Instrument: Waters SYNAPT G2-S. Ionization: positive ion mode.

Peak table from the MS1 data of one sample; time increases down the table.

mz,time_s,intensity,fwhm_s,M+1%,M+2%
913.602,396,8.1e2,1,27,-
916.111,397,1.5e3,15,-,-
902.110,397,1.4e3,6,38,-
449.111,397,6.5e2,4,32,-
910.602,397,6.1e2,4,-,-
275.048,398,1.1e3,10,-,-
902.622,398,5.8e2,6,95,-
466.542,398,1.7e3,8,20,-
771.119,398,6.3e2,1,-,-
457.583,399,5.6e2,8,-,-
895.137,403,6.3e2,2,-,-
256.964,406,6.8e2,1,-,-
894.138,407,5.7e2,1,-,-
769.125,409,1.2e3,6,-,-
476.306,414,7.5e2,3,22,-
769.127,416,8.9e2,6,-,-
194.118,422,5.5e2,6,-,-
280.097,422,7.3e2,8,-,-
520.332,424,8.7e2,2,-,-
792.182,427,2.3e3,6,-,-
688.155,427,1.4e3,1,32,-
348.070,428,6.4e2,4,-,-
793.183,428,7.2e2,3,43,-
396.594,429,9.6e2,5,-,-
793.187,429,7.8e2,4,-,-
261.127,429,6.1e2,5,21,-
688.156,430,1.1e3,4,-,-
564.357,432,7.1e2,2,-,-
280.098,432,8.2e2,3,-,-
507.562,434,6.1e2,2,-,-
499.577,435,7.7e2,1,53,-
263.085,436,1.3e3,7,-,-
612.030,436,6.4e2,7,22,-
533.064,436,6.0e2,4,27,-
488.591,436,1.0e4,6,43,-
490.094,436,7.2e2,3,-,-
976.175,436,4.5e3,6,44,10
365.153,436,1.3e3,6,26,-
872.148,436,2.1e3,7,-,-
532.062,436,2.0e3,7,-,-
